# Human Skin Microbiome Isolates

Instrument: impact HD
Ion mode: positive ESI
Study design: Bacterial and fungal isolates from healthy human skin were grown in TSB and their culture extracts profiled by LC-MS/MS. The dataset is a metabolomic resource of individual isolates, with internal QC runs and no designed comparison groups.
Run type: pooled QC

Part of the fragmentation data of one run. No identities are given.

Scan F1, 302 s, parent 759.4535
# >70%
318.1362; 346.1313
# 30-70%
86.0608; 129.0741; 176.0133; 233.0408; 300.1242
# 10-30%
143.0912; 215.0304; 236.1211; 243.1185; 254.1338; 258.1311; 275.1941; 301.1280; 319.1413; 343.2248; 347.1336; 371.2186; 376.2505; 459.2213; 613.3604

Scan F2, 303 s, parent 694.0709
# >70%
523.4687
# 30-70%
120.0498; 524.4709
# 10-30%
86.0593; 275.0523; 299.2459; 305.1685; 342.1888; 422.1312
# <10%
121.0546; 129.0748; 204.1132; 229.0966; 233.1453; 257.1801; 270.1652; 394.1358; 489.2688; 525.4680; 535.2202; 602.3893; 622.3548

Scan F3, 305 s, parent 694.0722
# >70%
523.4684
# 30-70%
120.0501; 524.4741
# 10-30%
129.0738
# <10%
86.0596; 88.0041; 121.0551; 147.0854; 199.1577; 204.1159; 233.1431; 275.0545; 299.2473; 305.1690; 318.2296; 342.2013; 394.1364; 422.1305; 452.2489; 535.2211; 622.3522; 658.9420

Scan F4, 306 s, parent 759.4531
# >70%
318.1361; 346.1335
# 30-70%
86.0610; 233.0414; 300.1247
# 10-30%
129.0740; 143.0906; 176.0161; 230.1324; 236.1208; 240.1143; 254.1347; 258.1271; 275.1943; 301.1275; 319.1393; 320.1335; 328.1234; 343.2204; 347.1341; 371.2248; 459.2201

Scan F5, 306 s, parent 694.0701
# >70%
523.4705
# 30-70%
524.4701
# 10-30%
120.0507; 422.1342
# <10%
121.0543; 123.0878; 129.0757; 176.0149; 204.1163; 235.0879; 242.1705; 257.1797; 275.0537; 299.2449; 305.1656; 342.1912; 394.1353; 423.1426; 455.2610; 525.4734; 535.2209; 622.3481

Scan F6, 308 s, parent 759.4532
# >70%
318.1363; 346.1328
# 30-70%
233.0417; 300.1249
# 10-30%
86.0601; 129.0734; 143.0907; 176.0148; 236.1209; 254.1345; 275.1920; 319.1408; 343.2223; 347.1374; 459.2242
# <10%
147.0860; 240.1165; 258.1287; 301.1297; 328.1206; 356.2094; 613.3551

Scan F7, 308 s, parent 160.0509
# >70%
130.0361
# 30-70%
160.0496
# 10-30%
92.9850; 115.0228; 117.0276; 132.0515; 143.0466
# <10%
103.0192; 105.0386; 131.0234; 131.0395; 142.0375; 146.0442

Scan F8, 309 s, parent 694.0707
# >70%
523.4690
# 30-70%
120.0500; 524.4702
# 10-30%
204.1129; 299.2473; 342.1928; 422.1326
# <10%
104.0215; 129.0720; 150.9810; 200.1632; 229.1008; 233.1458; 235.0927; 261.1449; 275.0571; 305.1696; 394.1373; 452.2486; 535.2249; 622.3528; 694.0677

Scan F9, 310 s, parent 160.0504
# >70%
130.0362
# 30-70%
115.0235; 143.0445
# 10-30%
92.9860; 103.0229; 105.0368; 117.0260; 131.0204; 131.0409; 132.0522; 160.0512
# <10%
83.9783; 91.0208; 141.0287; 142.0383; 146.0459

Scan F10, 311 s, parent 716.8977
# >70%
194.9813
# 30-70%
176.0137; 201.1024; 247.0583
# 10-30%
86.0603; 129.0722; 219.0615; 229.0984; 231.0616; 284.1467; 286.1252; 318.1011; 369.1346; 433.1292; 523.4741
# <10%
199.1610; 227.1591; 228.1550; 300.1418; 415.1194; 417.1383; 434.1386

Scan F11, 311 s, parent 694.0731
# >70%
523.4688
# 30-70%
120.0511; 524.4723
# 10-30%
204.1143; 275.0557; 305.1698; 342.1956; 422.1312
# <10%
86.0606; 95.0525; 129.0718; 199.1600; 235.0907; 257.1782; 299.2441; 300.2463; 394.1329; 423.1331; 455.2856; 525.4741; 535.2163; 622.3661

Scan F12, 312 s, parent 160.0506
# >70%
130.0365
# 30-70%
132.0528
# 10-30%
115.0221; 117.0262; 143.0457; 160.0507
# <10%
92.9854; 103.0253; 116.0264; 128.0345; 131.0421; 142.0370; 158.0343

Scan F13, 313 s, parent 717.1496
# >70%
176.0141; 194.9818; 247.0574
# 30-70%
201.1035; 433.1304
# 10-30%
86.0606; 129.0735; 143.0571; 148.0167; 219.0589; 229.1011; 258.0922; 284.1400; 286.1242; 290.1019; 318.1015; 342.1902; 369.1315; 415.1198; 434.1351; 523.4719
# <10%
178.0097

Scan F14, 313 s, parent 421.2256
# >70%
130.9725
# 30-70%
146.9564; 148.9853; 321.1290; 421.2233
# 10-30%
86.9397; 98.9425; 112.9615; 166.9962; 299.2466; 329.9430; 353.9487; 393.9626; 413.9757; 415.9664
# <10%
223.0354

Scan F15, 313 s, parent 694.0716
# >70%
523.4688
# 30-70%
120.0504
# 10-30%
422.1294; 524.4720
# <10%
86.0602; 109.0699; 123.0880; 129.0727; 204.1147; 229.1000; 242.1770; 261.1446; 275.0522; 299.2456; 305.1642; 342.1905; 394.1368; 452.2430; 525.4802; 535.2158; 602.3873; 622.3536

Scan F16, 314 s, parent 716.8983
# >70%
194.9819
# 30-70%
176.0131; 247.0571
# 10-30%
86.0607; 201.1030; 219.0608; 229.1012; 231.0595; 258.0932; 286.1237; 318.0980; 415.1191; 433.1316; 523.4674
# <10%
129.0727; 199.1597; 226.0997; 284.1466; 302.1035; 369.1298; 417.1366; 434.1361

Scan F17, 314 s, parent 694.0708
# >70%
523.4696
# 30-70%
120.0511; 524.4738
# 10-30%
129.0734; 275.0520; 422.1299
# <10%
86.0602; 109.0697; 121.0537; 123.0864; 137.1034; 160.0204; 204.1132; 233.1480; 235.0898; 299.2454; 305.1696; 342.1927; 394.1381; 545.8525; 602.3810; 622.3541

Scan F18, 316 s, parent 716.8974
# >70%
194.9822; 247.0581
# 30-70%
86.0609; 176.0139; 201.1032
# 10-30%
129.0730; 199.1604; 219.0621; 229.1029; 231.0606; 243.1267; 248.0606; 258.0915; 284.1455; 286.1255; 300.1422; 318.0999; 369.1310; 415.1182; 433.1352; 523.4698; 524.4722

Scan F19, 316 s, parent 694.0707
# >70%
523.4692
# 30-70%
524.4731
# 10-30%
120.0505; 129.0739; 422.1317
# <10%
86.0610; 121.0544; 125.1043; 137.1075; 204.1129; 233.1448; 261.1452; 263.0865; 275.0536; 299.2422; 305.1721; 342.1931; 394.1353; 525.4769; 535.2129; 546.3451; 622.3558

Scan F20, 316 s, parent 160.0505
# >70%
130.0364
# 30-70%
132.0514; 160.0499
# 10-30%
92.9850; 115.0238; 117.0259; 143.0461; 158.0313
# <10%
74.9747; 83.9779; 116.0223; 131.0414; 142.0369

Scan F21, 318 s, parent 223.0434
# >70%
207.0115; 208.9918
# 30-70%
190.9801
# 10-30%
196.9529; 209.9910
# <10%
132.9817; 169.0114; 189.0010; 191.9771; 192.9757; 210.9892; 214.9692

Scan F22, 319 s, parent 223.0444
# >70%
190.9801; 208.9905
# 30-70%
207.0125
# 10-30%
130.9727; 148.9847; 169.0124; 209.9901
# <10%
191.9845; 192.9746

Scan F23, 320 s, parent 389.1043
# >70%
225.0244
# 30-70%
223.0448
# 10-30%
207.0121; 226.0253; 227.0216; 281.0363; 299.0488; 300.0509
# <10%
149.0184; 167.0304; 208.0134; 224.0450; 266.9859; 282.0372; 283.0153; 284.9967; 301.0464

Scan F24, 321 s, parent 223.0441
# >70%
190.9787; 208.9915
# 30-70%
207.0116
# 10-30%
148.9856; 150.9998; 169.0101; 210.9889
# <10%
91.0211; 167.0313; 208.0131; 209.9906

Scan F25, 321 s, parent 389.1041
# >70%
225.0244
# 30-70%
223.0448; 299.0485
# 10-30%
207.0114; 226.0249; 227.0215
# <10%
149.0183; 167.0316; 208.0120; 224.0446; 266.9853; 281.0377; 282.0390; 283.0178; 284.0188; 300.0486; 301.0448

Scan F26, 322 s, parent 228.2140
# >70%
228.2140
# 10-30%
88.0400; 102.0589; 116.0764
# <10%
130.0924; 130.9742; 148.0600; 148.9841; 172.1472; 181.0762

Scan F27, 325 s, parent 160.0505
# >70%
130.0362
# 30-70%
115.0230; 132.0517; 143.0458; 160.0511
# 10-30%
117.0266; 131.0399; 142.0395
# <10%
83.9815; 116.0230; 120.0242; 158.0398

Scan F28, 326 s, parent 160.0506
# >70%
130.0368
# 30-70%
115.0231; 143.0451; 160.0502
# 10-30%
117.0266; 132.0515; 142.0364
# <10%
102.0134; 133.0515

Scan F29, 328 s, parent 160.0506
# >70%
130.0367
# 10-30%
115.0237; 117.0261; 132.0530; 143.0482; 160.0495
# <10%
92.9868; 120.0258; 131.0438; 142.0379; 146.0345; 158.0358

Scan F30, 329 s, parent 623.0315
# >70%
540.0036; 623.0312
# 30-70%
477.9850; 558.0152
# 10-30%
331.9423; 393.9626; 413.9703; 415.9673; 455.9823; 475.9891; 541.0062
# <10%
269.9210; 289.9311; 290.9143; 291.9246; 333.9398; 351.9496; 353.9460; 373.9552; 395.9581; 457.9787; 478.9759

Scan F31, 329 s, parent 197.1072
# >70%
98.0264; 154.0474
# 30-70%
70.0265; 124.0818; 169.1076; 197.1070
# 10-30%
72.0424; 100.0429; 141.1134; 153.0407; 155.0515
# <10%
109.0428; 130.9717; 180.0793; 195.0926

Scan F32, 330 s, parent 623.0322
# >70%
540.0043; 623.0315
# 30-70%
477.9852; 558.0169
# 10-30%
331.9427; 393.9625; 413.9693; 415.9670; 455.9822; 475.9894
# <10%
125.9616; 269.9223; 287.9331; 289.9307; 290.9145; 329.9469; 333.9396; 351.9510; 353.9463; 395.9581; 457.9787; 541.0065

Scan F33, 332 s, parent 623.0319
# >70%
540.0038; 623.0315
# 30-70%
477.9852; 558.0148
# 10-30%
331.9425; 351.9503; 393.9623; 413.9703; 415.9664; 455.9828; 475.9896; 541.0056
# <10%
269.9226; 287.9329; 289.9296; 311.9339; 329.9474; 333.9382; 353.9445; 373.9558; 395.9604; 457.9787

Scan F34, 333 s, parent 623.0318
# >70%
540.0037; 623.0312
# 30-70%
477.9846; 558.0137
# 10-30%
331.9431; 393.9630; 413.9697; 415.9656; 455.9830; 475.9893
# <10%
287.9336; 289.9300; 290.9137; 291.9256; 311.9348; 329.9483; 351.9500; 353.9456; 373.9566; 395.9572; 457.9777; 541.0055

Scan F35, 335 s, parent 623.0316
# >70%
540.0043; 623.0328
# 30-70%
477.9853; 558.0152
# 10-30%
331.9432; 351.9502; 393.9627; 413.9697; 415.9657; 455.9836; 475.9895
# <10%
125.9625; 269.9222; 287.9334; 289.9295; 290.9148; 329.9456; 333.9394; 353.9459; 373.9537; 457.9783; 541.0051

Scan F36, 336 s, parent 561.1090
# >70%
561.1088
# 10-30%
559.1257
# <10%
171.0382; 263.1274

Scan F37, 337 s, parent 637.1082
# >70%
637.1086
# 30-70%
283.2489
# 10-30%
255.2153; 635.3027
# <10%
130.9720; 311.2850

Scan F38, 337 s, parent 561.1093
# >70%
561.1091
# <10%
263.1197; 411.0938; 559.1351; 559.2886

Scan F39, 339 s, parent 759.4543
# >70%
318.1369; 346.1329
# 30-70%
86.0605; 194.9814; 233.0418; 300.1270
# 10-30%
129.0733; 143.0912; 176.0148; 234.0417; 243.1171; 254.1343; 275.1965; 319.1380; 320.1340; 376.2474; 459.2180; 500.2666
# <10%
258.1282; 343.2242; 371.2214; 717.4531

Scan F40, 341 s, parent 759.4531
# >70%
318.1368; 346.1323
# 30-70%
194.9819; 233.0412; 300.1255; 371.2222
# 10-30%
86.0610; 143.0898; 176.0163; 230.1310; 236.1224; 243.1179; 254.1332; 258.1305; 275.1935; 301.1307; 319.1407; 343.2220; 347.1334; 376.2463; 500.2704; 613.3582

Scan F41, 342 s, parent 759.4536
# >70%
318.1344; 346.1327
# 30-70%
233.0426; 300.1234
# 10-30%
86.0614; 129.0743; 143.0893; 176.0153; 194.9835; 236.1249; 254.1351; 258.1306; 275.1920; 319.1387; 347.1370; 459.2216; 712.4380
# <10%
234.0470; 301.1285; 342.1938; 343.2284; 753.1175

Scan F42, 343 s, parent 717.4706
# >70%
194.9815
# 10-30%
523.4715; 717.4683
# <10%
86.0619; 120.9986; 176.0149; 176.9692; 195.9848; 201.1017; 247.0559; 286.1250; 318.0974; 519.2502; 524.4752; 545.4509

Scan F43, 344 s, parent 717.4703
# >70%
194.9818
# 10-30%
523.4698; 717.4692
# <10%
176.0133; 176.9709; 195.9888; 201.1003; 247.0583; 524.4685; 545.4525

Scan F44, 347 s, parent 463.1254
# >70%
225.0246; 299.0487
# 30-70%
223.0445
# 10-30%
207.0122; 224.0447; 226.0249; 227.0210; 281.0370; 283.0173; 284.9957; 300.0492; 301.0461
# <10%
73.0089; 149.0182; 167.0315; 208.0126; 266.9840; 282.0382; 285.9951; 297.0685; 302.0461; 355.0593

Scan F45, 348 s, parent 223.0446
# >70%
208.9927
# 30-70%
190.9794; 207.0124
# <10%
73.0093; 91.0212; 150.9994; 169.0121; 180.9552; 189.0006; 191.9821; 192.9797; 196.9556; 208.0159; 209.9906; 210.9897; 214.9641

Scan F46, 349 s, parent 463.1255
# >70%
225.0244; 299.0487
# 30-70%
223.0448; 281.0366; 300.0491
# 10-30%
207.0121; 224.0457; 226.0250; 227.0212; 282.0391; 284.9963; 301.0465
# <10%
149.0182; 167.0308; 208.0128; 266.9835; 283.0190; 285.9974; 297.0692; 302.0462; 355.0589; 356.0609

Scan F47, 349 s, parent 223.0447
# >70%
190.9801; 207.0119; 208.9927
# 10-30%
169.0093
# <10%
150.9960; 178.9427; 191.9766; 192.9771; 194.9744; 196.9550; 198.9345; 208.0122; 209.9948; 210.9865; 214.9675

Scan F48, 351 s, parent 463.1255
# >70%
225.0246; 299.0491
# 30-70%
223.0447; 300.0496
# 10-30%
207.0120; 224.0487; 226.0256; 227.0224; 281.0378; 284.9943; 301.0477
# <10%
91.0218; 149.0178; 167.0298; 208.0146; 266.9829; 282.0373; 283.0172; 284.0174; 285.9964; 302.0482; 355.0576

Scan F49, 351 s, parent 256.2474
# >70%
256.2470
# 10-30%
102.0586
# <10%
74.0232; 88.0403; 95.0520; 116.0746; 128.0782; 130.0932; 144.1076; 158.1303; 172.1454; 186.1634; 214.1947

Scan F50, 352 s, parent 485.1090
# >70%
485.1060

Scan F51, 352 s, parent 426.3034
# >70%
299.2453; 301.1030; 327.2757
# 30-70%
84.0450; 167.0812; 188.9925; 300.2478; 315.1062
# 10-30%
83.0497; 95.0528; 129.0722; 171.0380; 221.1307; 283.0935; 284.0749; 302.1049; 311.2834; 316.1123; 328.2785

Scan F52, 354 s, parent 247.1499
# >70%
124.0572
# 10-30%
120.0502; 148.0601; 154.0480
# <10%
103.0215; 107.0285; 153.0391; 165.0865; 172.0890; 189.0895

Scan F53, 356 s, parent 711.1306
# >70%
711.1293
# <10%
123.0882; 125.1054; 129.0724; 231.0631; 299.2458; 341.2542; 378.3194; 417.1360; 523.4714; 524.4824; 537.4868; 538.4905

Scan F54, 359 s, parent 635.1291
# >70%
635.1277
# 30-70%
353.2555
# 10-30%
304.2471; 633.4542
# <10%
255.2153; 283.2500; 305.2504; 311.2866; 354.2588; 355.2618; 633.1525

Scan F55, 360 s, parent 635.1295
# >70%
635.1290
# 10-30%
353.2563; 633.4527
# <10%
223.0457; 225.0329; 283.2512; 301.0475; 304.2475; 305.2491; 311.2836; 354.2612; 357.0586; 537.4846; 618.1272; 633.1534

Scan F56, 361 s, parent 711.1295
# >70%
711.1295
# <10%
187.1236; 194.9832; 299.2444; 427.2350; 523.4672; 524.4721; 537.4904

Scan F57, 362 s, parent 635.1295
# >70%
635.1292
# 10-30%
283.2482; 633.4528
# <10%
255.2125; 287.0028; 304.2443; 311.2845; 353.2576; 357.0617; 633.1494

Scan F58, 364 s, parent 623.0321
# >70%
540.0034; 623.0320
# 30-70%
477.9854; 558.0149
# 10-30%
331.9428; 393.9621; 413.9689; 415.9653; 455.9804; 475.9889
# <10%
125.9610; 287.9346; 289.9293; 290.9129; 311.9360; 329.9470; 351.9491; 353.9455; 373.9550; 395.9586; 457.9813; 541.0077

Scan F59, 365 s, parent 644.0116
# >70%
283.2485
# 30-70%
255.2158; 284.2532; 311.2813
# 10-30%
256.2186; 312.2849; 640.5844; 641.5894; 644.0121
# <10%
313.2912

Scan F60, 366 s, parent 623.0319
# >70%
540.0037; 623.0313
# 30-70%
477.9849; 558.0153
# 10-30%
331.9426; 393.9624; 413.9685; 415.9649; 455.9826; 475.9896
# <10%
125.9620; 269.9218; 289.9291; 290.9142; 329.9467; 333.9394; 351.9505; 353.9467; 373.9572; 395.9577; 457.9783; 541.0082

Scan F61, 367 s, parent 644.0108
# >70%
283.2489
# 30-70%
255.2159
# 10-30%
284.2555; 311.2826; 640.5930; 641.5905
# <10%
256.2159; 285.2578; 312.2830; 641.3046; 644.0072

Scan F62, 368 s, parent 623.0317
# >70%
540.0035; 623.0312
# 30-70%
477.9842; 558.0149
# 10-30%
331.9430; 393.9627; 413.9696; 415.9660; 455.9830; 475.9890
# <10%
125.9611; 269.9209; 289.9304; 311.9336; 329.9472; 333.9375; 351.9507; 353.9444; 373.9534; 395.9581; 457.9768; 541.0053

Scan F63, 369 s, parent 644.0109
# >70%
283.2489
# 30-70%
284.2515
# 10-30%
255.2148; 311.2825; 640.5834; 641.5948
# <10%
312.2856; 341.3022
